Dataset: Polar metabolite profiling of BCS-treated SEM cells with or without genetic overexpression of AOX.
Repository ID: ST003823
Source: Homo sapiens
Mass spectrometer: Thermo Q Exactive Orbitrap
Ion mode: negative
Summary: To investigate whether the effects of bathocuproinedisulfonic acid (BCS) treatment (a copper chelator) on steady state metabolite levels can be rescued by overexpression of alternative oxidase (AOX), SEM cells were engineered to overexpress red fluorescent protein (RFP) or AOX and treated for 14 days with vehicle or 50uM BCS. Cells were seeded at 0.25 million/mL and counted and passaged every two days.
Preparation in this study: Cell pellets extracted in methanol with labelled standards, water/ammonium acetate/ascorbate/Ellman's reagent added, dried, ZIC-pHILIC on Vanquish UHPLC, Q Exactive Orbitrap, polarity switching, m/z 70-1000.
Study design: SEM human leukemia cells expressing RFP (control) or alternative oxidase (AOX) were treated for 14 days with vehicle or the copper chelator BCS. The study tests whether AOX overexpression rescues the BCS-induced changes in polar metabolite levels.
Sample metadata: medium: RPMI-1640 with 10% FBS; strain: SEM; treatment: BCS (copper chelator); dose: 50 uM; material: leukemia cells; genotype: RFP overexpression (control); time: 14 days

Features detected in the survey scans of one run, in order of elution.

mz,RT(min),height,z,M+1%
123.009,2.91,1.0e5,-,-
434.070,2.91,9.3e4,-,-
178.051,2.91,8.4e4,-,-
244.946,2.91,8.4e4,-,-
111.045,2.91,6.0e4,-,-
178.928,2.94,2.9e5,-,-
520.072,2.94,1.9e5,-,-
190.054,2.94,1.7e5,-,-
192.012,2.94,1.2e5,-,-
211.072,2.94,1.1e5,-,-
219.969,2.94,1.0e5,-,-
220.147,2.94,1.0e5,-,-
114.020,2.94,8.8e4,-,-
178.977,2.94,7.0e4,-,-
269.139,2.94,6.4e4,-,-
258.921,2.94,5.8e4,-,-
178.984,2.96,5.6e5,-,-
98.025,2.96,2.1e5,-,-
223.980,2.96,1.5e5,-,-
96.970,2.96,1.2e5,-,-
129.031,2.96,9.5e4,-,-
163.051,2.96,9.3e4,-,-
518.931,2.96,7.2e4,-,-
143.035,2.96,7.1e4,-,-
163.077,2.96,6.4e4,-,-
416.011,2.96,5.8e4,-,-
447.037,2.98,7.4e4,-,-
446.907,2.98,7.3e4,-,-
446.920,2.98,6.3e4,-,-
100.040,2.99,8.6e5,-,-
195.004,2.99,5.7e5,-,-
87.009,2.99,4.2e5,-,-
133.087,2.99,1.2e5,-,-
248.080,2.99,1.1e5,2,43
133.017,2.99,1.1e5,-,-
180.999,2.99,1.0e5,-,-
163.113,2.99,1.0e5,-,-
440.955,2.99,9.3e4,-,-
145.087,2.99,8.5e4,-,-
534.995,2.99,8.2e4,-,-
279.233,2.99,8.2e4,-,-
194.987,2.99,7.7e4,-,-
165.989,2.99,7.2e4,-,-
563.019,2.99,6.1e4,-,-
353.049,3.00,6.5e5,-,-
447.022,3.00,5.9e4,-,-
194.011,3.01,9.7e5,-,-
366.970,3.01,8.5e5,-,-
148.023,3.01,2.5e5,-,-
105.019,3.01,2.2e5,-,-
368.966,3.01,1.2e5,-,-
222.973,3.01,1.1e5,-,-
181.062,3.01,1.1e5,-,-
277.181,3.01,8.6e4,-,-
153.092,3.01,7.5e4,-,-
148.988,3.04,2.9e5,-,-
260.034,3.04,2.3e5,-,-
116.035,3.04,2.2e5,-,-
162.993,3.04,1.7e5,-,-
148.946,3.04,1.6e5,-,-
130.017,3.04,1.1e5,-,-
169.098,3.04,1.0e5,-,-
111.020,3.04,7.4e4,-,-
766.544,3.04,7.3e4,-,-
92.025,3.04,7.1e4,-,-
408.004,3.04,6.8e4,-,-
218.985,3.04,6.7e4,-,-
517.979,3.04,5.8e4,-,-
240.051,3.04,5.7e4,-,-
153.992,3.04,5.6e4,-,-
354.052,3.06,1.9e5,-,-
199.982,3.06,1.7e5,-,-
131.035,3.06,1.5e5,-,-
170.991,3.06,1.2e5,-,-
521.991,3.06,1.2e5,1,14
339.030,3.06,9.8e4,-,-
522.853,3.06,9.2e4,-,-
93.019,3.06,8.1e4,-,-
161.046,3.06,8.1e4,-,-
132.987,3.06,7.3e4,-,-
254.067,3.06,7.2e4,-,-
178.985,3.09,4.7e5,-,-
407.002,3.09,3.5e5,-,-
149.994,3.09,2.9e5,-,-
442.932,3.09,1.4e5,-,-
742.955,3.09,1.1e5,-,-
262.974,3.09,9.1e4,-,-
100.985,3.09,7.9e4,-,-
234.158,3.09,7.4e4,-,-
251.013,3.09,6.4e4,-,-
239.140,3.09,6.1e4,-,-
578.127,3.09,5.6e4,-,-
223.072,3.09,5.6e4,-,-
490.881,3.11,8.5e5,1,18
397.947,3.11,3.4e5,-,-
135.971,3.11,9.9e4,-,-
118.041,3.11,9.9e4,-,-
199.134,3.11,9.6e4,-,-
371.017,3.11,9.5e4,-,-
137.024,3.11,9.4e4,-,-
116.080,3.11,9.0e4,-,-
133.017,3.11,8.0e4,-,-
452.968,3.11,8.0e4,1,49
274.057,3.11,6.9e4,-,-
200.002,3.11,6.5e4,-,-
148.987,3.14,2.8e5,-,-
415.007,3.14,2.1e5,-,-
348.978,3.14,1.5e5,-,-
178.977,3.14,8.2e4,-,-
346.981,3.14,7.7e4,1,17
239.129,3.14,6.9e4,-,-
431.030,3.14,6.1e4,-,-
480.891,3.16,1.7e5,-,-
370.973,3.16,9.4e4,-,-
137.940,3.16,9.1e4,-,-
96.977,3.16,8.5e4,-,-
243.160,3.16,8.1e4,-,-
212.002,3.16,8.1e4,-,-
182.010,3.16,7.9e4,-,-
178.984,3.19,4.9e5,-,-
179.002,3.19,3.6e5,-,-
76.970,3.19,2.3e5,-,-
127.040,3.19,9.6e4,-,-
220.147,3.19,7.6e4,-,-
227.129,3.19,5.9e4,-,-
179.056,3.21,2.3e5,-,-
87.009,3.21,1.9e5,-,-
149.042,3.21,1.5e5,-,-
170.001,3.21,1.2e5,-,-
81.046,3.21,1.2e5,-,-
287.997,3.21,1.1e5,-,-
143.035,3.21,7.6e4,-,-
211.134,3.21,6.3e4,-,-
103.040,3.21,6.1e4,-,-
492.876,3.23,1.8e5,-,-
694.895,3.23,6.6e4,-,-
398.996,3.23,5.9e4,-,-
75.009,3.24,1.0e6,-,-
378.988,3.24,5.3e5,1,18
137.997,3.24,9.9e4,-,-
135.971,3.24,8.5e4,-,-
179.976,3.24,7.3e4,-,-
257.030,3.24,7.2e4,-,-
145.087,3.24,6.8e4,-,-
194.006,3.24,6.7e4,-,-
466.988,3.24,6.6e4,-,-
410.019,3.24,6.2e4,-,-
221.022,3.24,5.9e4,-,-
458.963,3.26,6.7e4,-,-
396.998,3.26,1.3e6,-,-
141.092,3.26,1.1e5,-,-
130.017,3.26,8.6e4,-,-
173.119,3.26,7.8e4,-,-
130.023,3.26,6.7e4,-,-
251.165,3.26,5.7e4,-,-
186.114,3.29,3.3e5,-,-
88.004,3.29,1.3e5,-,-
117.056,3.29,1.2e5,-,-
153.988,3.29,1.2e5,-,-
291.982,3.29,7.4e4,-,-
154.000,3.29,7.0e4,-,-
307.961,3.29,6.3e4,-,-
170.009,3.31,6.4e5,-,-
167.994,3.31,3.3e5,-,-
238.072,3.31,3.2e5,-,-
204.981,3.31,2.9e5,-,-
123.999,3.31,1.8e5,-,-
257.050,3.31,1.8e5,-,-
672.910,3.31,1.2e5,-,-
150.998,3.31,1.0e5,-,-
450.915,3.31,6.4e4,-,-
253.217,3.31,6.4e4,-,-
462.901,3.33,2.8e5,1,23
274.057,3.33,5.7e4,-,-
135.030,3.34,4.9e5,-,-
321.965,3.34,2.3e5,-,-
148.988,3.34,2.3e5,-,-
153.988,3.34,1.7e5,-,-
212.974,3.34,1.1e5,-,-
164.035,3.34,9.7e4,-,-
153.038,3.34,8.9e4,-,-
449.921,3.34,7.1e4,-,-
320.973,3.35,3.6e5,-,-
584.909,3.35,1.1e5,-,-
458.842,3.35,8.9e4,-,-
149.001,3.36,2.7e5,-,-
138.968,3.36,2.6e5,-,-
400.949,3.36,1.1e5,-,-
108.994,3.36,1.0e5,-,-
239.129,3.36,8.6e4,-,-
448.920,3.38,2.9e5,-,-
426.706,3.38,1.8e5,-,-
290.979,3.38,3.0e5,-,-
427.167,3.38,1.9e5,-,-
179.003,3.38,1.4e5,-,-
154.966,3.38,1.4e5,-,-
159.066,3.38,1.3e5,-,-
144.111,3.38,1.2e5,-,-
200.966,3.38,9.3e4,-,-
185.026,3.38,9.1e4,-,-
299.044,3.38,7.1e4,-,-
115.004,3.38,6.4e4,-,-
552.934,3.40,3.8e5,-,-
426.961,3.41,3.5e5,-,-
161.009,3.41,3.5e5,-,-
398.002,3.41,2.5e5,-,-
392.986,3.41,2.4e5,-,-
85.029,3.41,2.3e5,-,-
383.966,3.41,1.5e5,-,-
151.001,3.41,1.4e5,-,-
169.087,3.41,1.0e5,-,-
288.015,3.41,9.9e4,-,-
554.934,3.41,9.5e4,-,-
638.028,3.41,6.8e4,-,-
296.956,3.41,5.9e4,-,-
427.879,3.43,9.5e4,-,-
370.035,3.43,8.5e4,-,-
461.907,3.43,5.8e5,-,-
876.869,3.43,5.2e5,-,-
886.859,3.43,2.8e5,1,66
106.995,3.43,1.7e5,-,-
404.930,3.43,1.7e5,-,-
71.014,3.43,1.5e5,-,-
168.966,3.46,4.4e5,-,-
209.003,3.46,4.2e5,-,-
154.015,3.46,2.5e5,-,-
878.866,3.46,1.9e5,-,-
135.056,3.46,1.7e5,-,-
149.042,3.46,1.6e5,-,-
163.076,3.46,1.4e5,-,-
398.996,3.46,9.4e4,-,-
553.940,3.46,8.5e4,-,-
427.179,3.48,2.2e5,-,-
151.963,3.48,1.0e6,-,-
216.933,3.48,8.7e5,-,-
274.984,3.48,7.8e5,-,-
260.923,3.48,6.9e5,-,-
123.986,3.48,6.3e5,-,-
122.995,3.48,4.6e5,-,-
184.969,3.48,4.0e5,-,-
94.996,3.48,3.8e5,-,-
151.040,3.48,3.1e5,-,-
184.894,3.48,2.3e5,-,-
877.871,3.48,1.7e5,-,-
126.990,3.48,1.6e5,-,-
137.036,3.48,1.6e5,-,-
371.066,3.48,1.4e5,-,-
250.144,3.48,1.0e5,-,-
139.981,3.48,8.8e4,-,-
854.888,3.51,1.1e6,1,48
340.953,3.51,7.0e5,1,16
520.963,3.51,5.0e5,1,15
106.996,3.51,2.4e5,-,-
83.991,3.51,1.5e5,-,-
229.954,3.53,5.5e5,-,-
261.149,3.53,1.2e5,-,-
426.891,3.55,6.5e5,-,-
87.045,3.56,4.4e5,-,-
190.970,3.56,2.8e5,-,-
179.055,3.56,1.9e5,-,-
248.080,3.56,1.7e5,-,-
430.929,3.58,1.0e6,-,-
220.019,3.58,3.8e5,-,-
166.985,3.58,3.7e5,-,-
155.963,3.58,3.7e5,-,-
290.957,3.58,3.3e5,-,-
113.960,3.58,2.9e5,-,-
379.007,3.58,2.5e5,-,-
185.027,3.58,2.4e5,-,-
277.145,3.58,1.6e5,-,-
114.968,3.61,1.2e6,-,-
153.007,3.61,7.8e5,-,-
200.956,3.61,7.8e5,-,-
141.955,3.61,4.7e5,-,-
856.886,3.61,4.1e5,-,-
144.959,3.61,3.7e5,-,-
124.012,3.61,1.7e5,-,-
83.014,3.61,1.3e5,-,-
259.030,3.61,1.0e5,-,-
339.961,3.62,5.7e5,-,-
384.943,3.62,2.9e5,-,-
185.960,3.63,1.3e6,-,-
111.009,3.63,1.0e6,-,-
844.898,3.63,5.5e5,-,-
73.029,3.63,4.5e5,-,-
431.934,3.63,3.9e5,-,-
293.953,3.63,3.8e5,-,-
383.950,3.63,3.7e5,-,-
106.736,3.63,3.5e5,-,-
295.963,3.63,2.1e5,-,-
108.975,3.65,2.3e5,-,-
294.960,3.68,1.3e6,-,-
293.967,3.68,1.1e6,-,-
101.024,3.68,9.7e5,-,-
87.996,3.68,3.1e5,-,-
335.947,3.68,2.6e5,-,-
156.966,3.70,7.8e5,-,-
618.957,3.70,6.0e5,-,-
427.170,3.70,3.9e5,-,-
155.989,3.70,3.4e5,-,-
92.014,3.70,3.2e5,-,-
364.992,3.70,2.2e5,-,-
394.764,3.73,9.4e5,-,-
120.009,3.73,5.1e5,-,-
125.997,3.73,3.2e5,-,-
229.999,3.73,3.1e5,-,-
395.924,3.75,3.7e5,-,-
153.988,3.75,1.0e6,-,-
99.009,3.75,8.7e5,-,-
87.996,3.75,6.2e5,-,-
106.736,3.75,3.5e5,-,-
94.996,3.80,1.1e6,-,-
197.977,3.80,7.4e5,-,-
127.971,3.80,6.8e5,-,-
302.966,3.80,6.0e5,-,-
164.018,3.83,8.4e5,-,-
261.973,3.83,8.2e5,-,-
243.985,3.83,5.9e5,-,-
144.959,3.83,5.0e5,-,-
262.983,3.84,7.5e5,-,-
230.946,3.85,1.1e6,-,-
188.984,3.90,8.1e5,-,-
108.003,3.90,6.5e5,-,-
364.991,3.90,6.2e5,-,-
394.882,3.92,9.9e5,-,-
138.991,3.92,1.1e6,-,-
128.964,3.92,9.0e5,-,-
200.956,3.92,8.2e5,-,-
416.946,3.92,7.8e5,-,-
170.991,3.92,7.2e5,-,-
88.106,3.92,5.8e5,-,-
257.865,3.94,1.2e6,-,-
136.004,3.95,1.1e6,-,-
246.985,3.95,8.1e5,-,-
198.986,3.95,7.4e5,-,-
184.022,3.95,6.4e5,-,-
395.925,3.97,7.2e5,-,-
229.016,3.97,1.2e6,-,-
228.008,3.97,9.0e5,-,-
173.006,3.97,8.5e5,-,-
88.106,3.97,7.8e5,-,-
122.994,3.97,7.2e5,-,-
167.988,4.00,8.3e5,-,-
307.127,4.02,6.2e5,-,-
263.972,4.04,1.0e6,-,-
258.098,4.06,1.3e6,-,-
350.953,4.06,5.0e5,-,-
207.982,4.07,1.2e6,-,-
618.957,4.07,1.1e6,-,-
260.013,4.09,6.7e5,-,-
335.016,4.09,1.0e6,-,-
173.007,4.09,8.5e5,-,-
212.017,4.09,7.5e5,-,-
259.949,4.14,5.2e5,-,-
258.026,4.16,9.9e5,-,-
305.978,4.16,8.5e5,-,-
258.100,4.17,1.1e6,-,-
200.013,4.17,9.9e5,-,-
170.991,4.22,1.0e6,-,-
199.991,4.24,1.3e6,-,-
202.987,4.24,1.2e6,-,-
88.106,4.24,1.1e6,-,-
259.955,4.26,5.8e5,-,-
823.917,4.26,1.2e6,-,-
155.989,4.26,7.2e5,-,-
395.926,4.28,8.6e5,-,-
246.985,4.29,1.2e6,-,-
229.998,4.29,1.2e6,-,-
88.106,4.31,9.7e5,-,-
152.995,4.34,8.7e5,-,-
305.978,4.36,8.9e5,-,-
259.094,4.36,8.4e5,-,-
164.018,4.39,1.1e6,-,-
399.960,4.41,6.9e5,-,-
170.958,4.41,1.1e6,-,-
219.175,4.41,9.6e5,-,-
126.986,4.43,1.1e6,-,-
258.034,4.43,8.9e5,-,-
294.961,4.43,7.1e5,-,-
258.874,4.46,1.0e6,-,-
364.992,4.46,1.0e6,-,-
275.013,4.46,6.9e5,-,-
188.984,4.48,1.2e6,-,-
88.107,4.48,1.1e6,-,-
241.974,4.53,1.0e6,-,-
139.029,4.56,1.2e6,-,-
353.974,4.63,1.3e6,-,-
263.972,4.63,1.1e6,-,-
140.990,4.65,1.2e6,-,-
307.128,4.65,1.1e6,-,-
173.026,4.65,9.9e5,-,-
399.962,4.70,6.0e5,-,-
306.843,4.70,9.4e5,-,-
247.977,4.73,1.3e6,-,-
170.991,4.73,1.2e6,-,-
198.986,4.75,1.2e6,-,-
122.994,4.78,1.1e6,-,-
260.013,4.82,8.2e5,-,-
164.017,4.82,9.3e5,-,-
305.978,4.84,1.0e6,-,-
